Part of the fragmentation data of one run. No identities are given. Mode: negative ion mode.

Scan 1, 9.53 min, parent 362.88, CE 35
strong (>30%): 344.93
medium (5-30%): 316.83
weak (<5%): 179.23 363.11

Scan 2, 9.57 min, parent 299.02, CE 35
strong (>30%): 253.02
medium (5-30%): 254.99 281.15

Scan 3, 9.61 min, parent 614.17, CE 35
strong (>30%): 523.72 525.06 525.89 552.66 566.04 569.88 575.71 590.83
medium (5-30%): 541.50

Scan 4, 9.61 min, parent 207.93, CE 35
strong (>30%): 145.94 163.83
medium (5-30%): 161.95 179.78
weak (<5%): 90.06

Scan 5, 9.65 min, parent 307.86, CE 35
strong (>30%): 263.84
medium (5-30%): 216.01 261.02
weak (<5%): 217.89 261.99 289.70

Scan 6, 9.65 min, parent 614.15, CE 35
strong (>30%): 325.17 530.75 549.90 568.59 570.91 586.26 590.42 595.78
medium (5-30%): 468.20 486.69 502.03 567.63

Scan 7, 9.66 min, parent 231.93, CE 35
strong (>30%): 187.97
weak (<5%): 185.58

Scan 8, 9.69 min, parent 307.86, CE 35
strong (>30%): 263.91
medium (5-30%): 215.91
weak (<5%): 260.82 262.01 288.85 290.07

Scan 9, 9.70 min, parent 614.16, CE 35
strong (>30%): 523.88 524.90 525.75 573.73 605.27
medium (5-30%): 306.09 529.83 541.98 559.44 568.49

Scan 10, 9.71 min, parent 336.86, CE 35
strong (>30%): 190.99 292.92
medium (5-30%): 146.93 207.00 269.15 290.98 294.09 297.31 303.02 307.18
weak (<5%): 165.07 301.64 319.06

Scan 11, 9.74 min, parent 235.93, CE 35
strong (>30%): 145.93
medium (5-30%): 191.31 191.96
weak (<5%): 147.93

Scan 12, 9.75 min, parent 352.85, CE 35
strong (>30%): 262.93 264.89
medium (5-30%): 183.27 190.88 306.95 308.48 309.09 334.94
weak (<5%): 218.76 337.32

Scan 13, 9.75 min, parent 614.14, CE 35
strong (>30%): 496.55 521.99 539.89 551.79 567.72 569.18 578.07 591.25 595.83 604.63
medium (5-30%): 525.26 577.36

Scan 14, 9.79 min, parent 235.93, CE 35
strong (>30%): 145.94
medium (5-30%): 191.81
weak (<5%): 148.11

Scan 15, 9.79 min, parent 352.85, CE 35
strong (>30%): 262.95
medium (5-30%): 218.84 264.88 306.96 308.89
weak (<5%): 191.07 281.03

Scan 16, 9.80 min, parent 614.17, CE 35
strong (>30%): 570.80 583.28 599.77 605.81
medium (5-30%): 407.99 421.88 523.90 549.69 568.57 577.92 596.63

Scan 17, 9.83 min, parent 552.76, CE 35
strong (>30%): 490.59 509.01 529.54 534.87
medium (5-30%): 509.82 533.93

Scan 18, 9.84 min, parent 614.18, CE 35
strong (>30%): 525.60 577.04 580.76 595.73
medium (5-30%): 413.11 518.97 573.83 591.39

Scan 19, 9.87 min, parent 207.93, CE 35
strong (>30%): 145.88 163.80
medium (5-30%): 161.99

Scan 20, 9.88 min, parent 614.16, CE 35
strong (>30%): 568.16 569.66 582.58 597.04
medium (5-30%): 525.93 526.73 572.34
weak (<5%): 568.85

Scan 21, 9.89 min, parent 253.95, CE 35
strong (>30%): 208.06 217.99 235.90
medium (5-30%): 169.06 182.07 205.95 207.02
weak (<5%): 136.93 163.89 210.04 240.02

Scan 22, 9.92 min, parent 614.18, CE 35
strong (>30%): 468.03 523.05 545.67 567.66 569.07 570.94 591.24 593.73 595.98 605.14
medium (5-30%): 500.83 546.94

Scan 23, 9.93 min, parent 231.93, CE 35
strong (>30%): 187.93
medium (5-30%): 143.95 186.14

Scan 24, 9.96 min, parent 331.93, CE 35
strong (>30%): 285.94
medium (5-30%): 240.02 303.71 313.30
weak (<5%): 270.11 316.96

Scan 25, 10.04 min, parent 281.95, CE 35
strong (>30%): 235.96
weak (<5%): 245.76

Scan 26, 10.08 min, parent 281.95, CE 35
strong (>30%): 235.96
medium (5-30%): 263.89
weak (<5%): 237.16

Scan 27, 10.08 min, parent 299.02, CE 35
strong (>30%): 253.09
medium (5-30%): 254.98
weak (<5%): 280.98

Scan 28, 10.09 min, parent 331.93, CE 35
strong (>30%): 285.93
medium (5-30%): 239.97 303.73 310.50 314.22
weak (<5%): 270.26 287.19 315.07

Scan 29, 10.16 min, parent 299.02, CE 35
strong (>30%): 253.05
medium (5-30%): 281.09
weak (<5%): 254.97

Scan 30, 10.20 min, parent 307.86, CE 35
strong (>30%): 263.79
medium (5-30%): 215.78 217.74 260.99 262.15
weak (<5%): 219.92 289.76

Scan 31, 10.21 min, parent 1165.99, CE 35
strong (>30%): 1006.13 1138.68
medium (5-30%): 1112.91

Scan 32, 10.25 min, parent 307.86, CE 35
strong (>30%): 263.92
medium (5-30%): 215.97 260.95 261.90
weak (<5%): 289.96

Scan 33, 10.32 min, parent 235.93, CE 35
strong (>30%): 145.87
medium (5-30%): 191.79
weak (<5%): 147.81 221.05

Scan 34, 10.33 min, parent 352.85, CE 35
strong (>30%): 262.90 264.88 308.91
medium (5-30%): 191.08 306.98 335.01
weak (<5%): 325.16 338.13

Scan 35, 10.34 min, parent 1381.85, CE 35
strong (>30%): 1367.08

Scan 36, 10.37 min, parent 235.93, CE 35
strong (>30%): 145.93
medium (5-30%): 191.37 191.99
weak (<5%): 147.91

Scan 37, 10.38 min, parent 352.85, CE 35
strong (>30%): 262.84 264.91 308.80
medium (5-30%): 267.21 307.05
weak (<5%): 202.81 219.05 264.23 280.69 284.88 291.16 334.95

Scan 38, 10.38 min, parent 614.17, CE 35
strong (>30%): 569.13 595.77
medium (5-30%): 379.94 419.40 479.60 523.36 567.86 569.89

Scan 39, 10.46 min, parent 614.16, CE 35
strong (>30%): 347.01 545.87 558.75 567.81 580.29 614.54
medium (5-30%): 568.94

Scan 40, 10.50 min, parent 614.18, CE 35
strong (>30%): 361.83 414.98 438.18 525.28 570.86
medium (5-30%): 394.06 517.95 538.58 576.93

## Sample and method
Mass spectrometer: LTQ-FT (Thermo Fisher Scientific)
This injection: a blank or control run
Data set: LC-MS analysis of parsley
Repository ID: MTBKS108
